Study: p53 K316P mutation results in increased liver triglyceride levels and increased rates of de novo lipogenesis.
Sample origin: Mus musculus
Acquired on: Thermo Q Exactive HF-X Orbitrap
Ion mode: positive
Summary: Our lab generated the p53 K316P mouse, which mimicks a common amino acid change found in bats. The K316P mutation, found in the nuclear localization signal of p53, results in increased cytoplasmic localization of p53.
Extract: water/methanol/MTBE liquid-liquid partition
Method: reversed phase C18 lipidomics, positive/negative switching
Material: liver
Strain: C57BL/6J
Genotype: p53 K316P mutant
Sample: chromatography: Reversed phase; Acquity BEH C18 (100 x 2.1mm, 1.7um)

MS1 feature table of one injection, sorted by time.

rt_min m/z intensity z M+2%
11.86 1598.826 8.0e6 2 -
11.86 1610.829 7.4e6 - -
11.86 1614.799 6.1e6 2 -
11.86 1573.259 5.1e6 - -
11.86 610.593 4.3e6 1 -
11.86 617.588 4.3e6 - -
11.86 1545.239 4.3e6 1 -
11.86 1609.322 4.2e6 2 -
11.86 1569.244 3.2e6 1 -
11.86 814.128 3.0e6 - -
11.86 762.638 2.6e6 - -
11.86 1208.460 2.5e6 - -
11.86 1092.768 2.3e6 - -
11.86 1221.467 1.8e6 - -
11.88 1596.819 1.1e7 - -
11.88 646.613 8.3e6 1 -
11.88 1202.977 5.2e6 2 -
11.88 766.550 3.7e6 - -
11.90 633.582 2.3e7 1 12
11.90 824.620 9.5e6 - -
11.90 1561.261 5.3e6 1 -
11.90 664.587 5.0e6 1 -
11.90 683.599 4.8e6 1 -
11.90 594.583 4.5e6 - -
11.90 626.586 4.3e6 1 -
11.90 647.563 3.9e6 - -
11.90 558.562 3.7e6 - -
11.90 894.693 3.5e6 - -
11.90 1455.258 2.6e6 1 -
11.90 1588.293 1.8e6 - -
11.93 1619.330 1.3e7 1 62
11.93 668.596 1.3e7 1 -
11.93 620.598 1.1e7 1 -
11.93 616.565 1.1e7 - -
11.93 262.253 9.4e6 1 -
11.93 584.577 6.6e6 1 -
11.93 876.686 5.8e6 1 -
11.93 628.550 5.4e6 - -
11.93 796.582 4.4e6 - -
11.93 669.544 4.0e6 - -
11.93 467.374 3.1e6 - -
11.93 877.639 2.1e6 - -
11.93 684.570 2.1e6 - -
11.93 836.616 1.5e6 - -
11.93 550.491 1.3e6 - -
11.93 1108.791 8.6e5 - -
11.95 811.688 1.8e7 - -
11.95 848.639 1.6e7 1 23
11.95 612.609 9.5e6 1 -
11.95 655.568 6.3e6 1 -
11.95 493.389 4.6e6 1 -
11.95 654.568 4.6e6 - -
11.95 654.640 3.9e6 - -
11.95 797.627 3.7e6 - -
11.95 658.553 3.3e6 - -
11.95 748.587 3.2e6 - -
11.95 523.473 3.1e6 1 -
11.95 740.642 3.1e6 1 -
11.95 607.566 3.0e6 1 -
11.95 801.623 2.5e6 - -
11.95 355.285 2.4e6 - -
11.95 659.524 2.3e6 - -
11.95 737.570 1.9e6 - -
11.95 770.564 1.4e6 - -
11.95 641.513 1.2e6 - -
11.97 1616.328 5.5e6 1 -
11.97 685.540 4.6e6 1 -
11.97 591.535 3.9e6 1 -
11.97 383.316 3.6e6 1 -
11.97 631.528 3.0e6 1 -
11.97 711.556 2.6e6 1 -
11.97 633.508 2.6e6 1 -
11.97 870.685 1.8e6 - -
11.97 653.549 1.7e6 - -
11.97 701.512 1.6e6 - -
11.97 959.733 1.5e6 1 -
11.97 565.520 1.5e6 - -
11.97 381.300 1.2e6 - -
11.97 790.537 1.2e6 - -
11.97 805.556 1.0e6 - -
11.97 902.819 9.8e5 - -
11.97 763.603 7.8e5 - -
11.97 226.217 7.5e5 - -
11.99 586.593 2.3e7 1 17
11.99 1590.309 2.2e7 1 52
11.99 680.583 1.3e7 1 13
11.99 706.599 8.7e6 1 15
11.99 945.811 7.9e6 1 -
11.99 880.677 6.8e6 1 22
11.99 830.663 6.8e6 1 -
11.99 407.316 3.8e6 - -
11.99 574.593 3.6e6 - -
11.99 409.332 1.9e6 - -
11.99 781.557 1.5e6 - -
11.99 1107.789 1.4e6 - -
11.99 744.554 1.3e6 - -
11.99 854.656 1.3e6 - -
11.99 735.575 1.1e6 - -
11.99 1427.245 1.1e6 - -
11.99 209.108 1.1e6 - -
11.99 306.279 9.6e5 - -
11.99 415.212 9.4e5 - -
11.99 324.326 9.3e5 - -
12.02 622.614 1.0e7 1 11
12.02 578.660 9.9e6 1 -
12.02 838.683 8.7e6 1 -
12.02 804.648 7.0e6 1 -
12.02 800.617 5.6e6 - -
12.02 580.640 5.3e6 1 -
12.02 659.598 3.8e6 1 -
12.02 860.732 2.7e6 1 -
12.02 1607.327 2.5e6 1 -
12.02 758.633 2.4e6 1 -
12.02 865.692 1.8e6 - -
12.02 537.537 1.6e6 - -
12.02 800.656 1.6e6 - -
12.02 778.608 1.4e6 - -
12.02 340.358 1.4e6 - -
12.02 851.675 1.3e6 - -
12.02 907.700 1.2e6 - -
12.02 902.741 1.2e6 - -
12.02 851.713 1.1e6 - -
12.02 339.345 1.0e6 - -
12.02 563.467 1.0e6 - -
12.02 900.803 7.7e5 - -
12.02 1036.776 7.4e5 - -
12.04 878.699 1.0e7 1 -
12.04 695.559 3.5e6 - -
12.04 673.576 3.0e6 1 -
12.04 690.603 2.6e6 - -
12.04 859.728 2.5e6 - -
12.04 617.513 2.4e6 - -
12.04 370.405 2.3e6 - -
12.04 213.164 2.0e6 - -
12.04 877.728 1.8e6 - -
12.04 911.733 1.8e6 - -
12.04 836.546 1.5e6 - -
12.04 805.692 1.2e6 - -
12.04 591.497 1.2e6 - -
12.04 937.749 1.1e6 - -
12.04 607.392 9.1e5 - -
12.04 782.634 8.9e5 - -
12.04 928.759 8.6e5 - -
12.04 533.421 7.5e5 - -
12.06 666.641 8.7e6 1 -
12.06 849.684 7.4e6 - -
12.06 756.614 6.2e6 1 -
12.06 688.622 5.8e6 1 -
12.06 1443.406 4.2e6 1 92
12.06 705.502 3.8e6 1 -
12.06 643.530 3.0e6 1 -
12.06 752.595 1.9e6 - -
12.06 201.164 1.1e6 - -
12.06 792.605 1.1e6 - -
12.06 942.725 1.1e6 - -
12.06 796.621 8.8e5 - -
12.08 811.666 2.0e7 1 -
12.08 310.311 1.8e7 1 -
12.08 855.696 1.2e7 - -
12.08 615.581 9.8e6 - -
12.08 918.693 9.5e6 1 -
12.08 694.720 8.8e6 - -
12.08 648.630 8.3e6 1 -
12.08 680.704 7.1e6 1 -
12.08 596.598 4.7e6 1 89
12.08 309.327 4.7e6 - -
12.08 1442.404 2.9e6 - -
12.08 578.589 2.5e6 - -
12.08 670.611 2.3e6 - -
12.08 618.581 2.1e6 - -
12.08 804.550 1.6e6 - -
12.08 327.337 1.5e6 - -
12.08 283.263 1.0e6 - -
12.11 744.593 2.0e7 1 16
12.11 852.684 1.2e7 1 -
12.11 765.523 1.1e7 1 16
12.11 640.625 7.3e6 1 -
12.11 634.614 5.9e6 1 -
12.11 1199.814 3.4e6 1 -
12.11 709.555 3.1e6 - -
12.11 645.491 3.0e6 - -
12.11 1177.830 2.9e6 1 -
12.11 1148.830 2.8e6 1 -
12.11 771.605 2.5e6 - -
12.11 772.619 2.2e6 1 -
12.11 603.442 1.6e6 - -
12.11 441.300 1.0e6 - -
12.11 329.168 9.9e5 - -
12.11 241.236 7.0e5 - -
12.11 719.637 6.4e5 - -
12.13 1624.347 2.3e7 1 -
12.13 783.675 1.8e7 - -
12.13 857.681 4.4e6 - -
12.13 1588.352 4.3e6 1 -
12.13 640.599 3.6e6 - -
12.13 798.635 3.4e6 1 -
12.13 780.555 3.3e6 - -
12.13 834.640 3.3e6 - -
12.13 678.640 2.7e6 - -
12.13 809.587 2.1e6 - -
12.13 901.613 2.1e6 - -
12.13 900.601 1.9e6 - -
12.13 881.630 1.7e6 - -
12.13 522.598 9.6e5 - -
12.15 854.698 8.4e6 - -
12.15 807.693 4.6e6 1 -
12.15 891.655 4.1e6 1 -
12.15 1201.868 1.6e6 - -
12.15 343.296 1.6e6 - -
12.15 906.259 1.5e6 - -
12.15 908.643 1.5e6 - -
12.15 652.539 1.2e6 - -
12.15 1186.849 1.1e6 - -
12.15 483.368 9.7e5 - -
12.17 608.598 7.1e6 1 -
12.17 572.577 5.8e6 - -
12.17 250.253 5.7e6 1 -
12.17 789.618 3.4e6 1 -
12.17 537.488 1.4e6 - -
12.17 718.633 1.2e6 - -
12.17 878.740 1.1e6 - -
12.17 964.716 7.7e5 - -
12.17 311.295 7.6e5 - -
12.20 656.597 2.4e7 1 10
12.20 579.536 2.0e7 1 9
12.20 831.700 5.0e6 1 -
12.20 808.623 3.8e6 - -
12.20 695.560 3.5e6 - -
12.20 662.607 3.4e6 1 -
12.20 624.630 3.4e6 1 -
12.20 262.253 3.3e6 - -
12.20 694.597 2.6e6 1 -
12.20 920.704 2.5e6 1 -
12.20 699.554 2.1e6 - -
12.20 720.615 1.9e6 - -
12.20 772.659 1.7e6 - -
12.20 891.706 1.7e6 - -
12.20 746.635 1.6e6 - -
12.20 806.692 1.5e6 - -
12.20 423.362 1.3e6 - -
12.20 607.621 1.2e6 - -
12.20 290.269 1.1e6 - -
12.20 649.518 1.0e6 - -
12.20 642.565 9.5e5 - -
12.20 916.713 8.4e5 - -
12.20 1168.850 7.9e5 - -
12.20 563.504 5.8e5 - -
12.22 671.560 1.6e7 1 -
12.22 668.656 1.1e7 1 -
12.22 631.565 9.8e6 1 -
12.22 828.683 7.3e6 - -
12.22 367.321 6.7e6 1 -
12.22 830.710 5.8e6 - -
12.22 758.607 5.4e6 1 -
12.22 666.604 5.2e6 1 -
12.22 650.645 4.7e6 - -
12.22 563.541 2.6e6 - -
12.22 687.531 2.1e6 - -
12.22 786.640 1.3e6 - -
12.22 740.677 1.2e6 - -
12.22 902.819 1.0e6 - -
12.22 660.592 7.6e5 - -
12.22 716.524 5.3e5 - -
12.24 619.528 1.8e7 1 10
12.24 341.306 1.4e7 1 -
12.24 339.290 1.2e7 1 -
12.24 640.589 9.4e6 1 -
12.24 313.274 6.2e6 1 -
12.24 661.516 3.5e6 - -
12.24 439.379 2.8e6 1 -
12.24 635.502 2.3e6 1 -
12.24 876.648 1.7e6 - -
12.24 467.410 1.5e6 - -
12.24 649.577 1.5e6 - -
12.24 754.656 7.7e5 - -
12.24 907.775 6.0e5 - -
12.24 898.786 5.8e5 - -
12.24 639.499 5.5e5 - -
12.26 798.684 2.7e7 1 14
12.26 844.680 2.7e7 1 17
12.26 836.639 9.6e6 - -
12.26 732.617 5.9e6 1 -
12.26 697.575 4.7e6 1 -
12.26 737.570 4.5e6 1 -
12.26 866.661 2.8e6 1 49
12.26 636.630 2.7e6 1 -
12.26 785.653 2.1e6 - -
12.26 810.646 2.1e6 1 -
12.26 792.557 1.5e6 1 -
12.26 763.587 1.4e6 - -
12.26 588.609 1.1e6 - -
12.26 936.770 1.1e6 - -
12.26 965.719 9.7e5 - -
12.26 280.097 7.7e5 - -
12.26 659.523 7.1e5 - -
12.29 760.622 2.5e7 1 13
12.29 818.664 2.5e7 1 -
12.29 619.602 1.3e7 1 13
12.29 629.549 9.3e6 - -
12.29 770.630 4.9e6 1 -
12.29 879.743 3.7e6 - -
12.29 775.585 3.4e6 1 -
12.29 782.605 3.3e6 1 -
12.29 495.441 2.8e6 1 -
12.29 692.619 2.5e6 1 -
12.29 915.706 2.2e6 - -
12.29 910.751 2.1e6 - -
12.29 920.746 2.0e6 - -
12.29 941.722 1.8e6 1 -
12.29 684.650 1.5e6 - -
12.29 901.727 1.5e6 1 -
12.29 658.585 1.5e6 - -
12.29 914.782 1.4e6 1 -
12.29 804.588 1.3e6 - -
12.29 395.352 1.2e6 - -
12.29 903.744 1.1e6 - -
12.29 613.483 1.1e6 - -
12.29 591.498 1.0e6 - -
12.29 935.710 9.7e5 - -
12.31 589.556 6.1e6 - -
12.31 337.274 5.6e6 - -
12.31 615.499 2.5e6 1 -
12.31 574.492 1.1e6 - -
12.31 881.758 8.5e5 - -
12.31 860.671 6.1e5 - -
12.33 841.718 2.3e7 1 -
12.33 804.704 1.8e7 1 -
12.33 847.727 6.7e6 1 -
12.33 369.337 3.5e6 - -
12.33 1465.975 2.4e6 1 -
12.33 869.713 2.3e6 - -
12.33 774.635 1.3e6 - -
12.33 764.575 1.3e6 - -
12.33 524.476 1.2e6 - -
12.33 547.473 8.1e5 - -
12.36 686.587 1.2e7 1 -
12.36 654.641 2.9e6 1 -
12.36 749.750 2.7e6 1 -
12.36 867.704 2.2e6 - -
12.36 437.363 1.3e6 - -
12.38 1485.306 2.1e7 1 -
12.38 1652.880 1.9e7 1 -
12.38 600.609 8.8e6 1 -
12.38 654.614 8.2e6 1 -
12.38 633.629 7.2e6 - -
12.38 1296.249 4.4e6 - -
12.38 735.737 3.4e6 - -
12.38 692.656 3.4e6 1 -
12.38 915.627 2.8e6 - -
12.38 1617.380 2.6e6 - -
12.38 842.661 2.2e6 - -
12.38 790.670 2.2e6 - -
12.38 1108.789 1.5e6 - -
12.38 827.691 1.5e6 - -
12.40 1245.034 9.8e6 2 -
12.40 1641.888 9.2e6 - -
12.40 821.710 6.2e6 1 -
12.40 799.699 6.0e6 - -
12.40 794.579 4.9e6 - -
12.40 204.049 3.6e6 - -
12.40 218.679 3.6e6 - -
12.40 914.620 2.6e6 - -
12.40 226.120 2.3e6 - -
12.40 388.394 1.4e6 - -
12.42 1459.288 9.8e6 1 -
12.42 545.508 4.0e6 - -
12.42 435.347 2.7e6 - -
12.42 477.445 2.3e6 - -
12.42 626.590 2.2e6 - -
12.42 463.378 2.1e6 - -
12.42 332.332 1.3e6 - -
12.44 1292.218 2.3e7 1 42
12.44 660.570 2.1e7 1 15
12.44 282.279 1.8e7 1 -
12.44 708.613 1.5e7 1 -
12.44 574.593 1.4e7 1 -
12.44 835.601 1.2e7 1 -
12.44 1245.225 1.2e7 - -
12.44 709.720 7.5e6 1 -
12.44 1270.234 6.9e6 1 -
12.44 723.735 6.0e6 - -
12.44 760.646 5.9e6 - -
12.44 734.629 5.5e6 1 -
12.44 340.358 5.4e6 - -
12.44 252.269 4.2e6 - -
12.44 1441.238 3.8e6 - -
12.44 852.644 3.4e6 - -
12.44 768.673 3.4e6 1 -
12.44 802.629 3.0e6 - -
12.44 905.665 2.9e6 1 -
12.44 847.292 2.7e6 - -
12.44 661.614 2.6e6 - -
12.44 846.290 2.6e6 - -
12.44 922.663 1.5e6 - -
12.47 656.583 1.9e7 1 9
12.47 682.599 1.9e7 1 14
12.47 551.504 1.2e7 1 -
12.47 383.316 1.0e7 1 -
12.47 262.253 8.5e6 - -
12.47 409.332 5.8e6 1 -
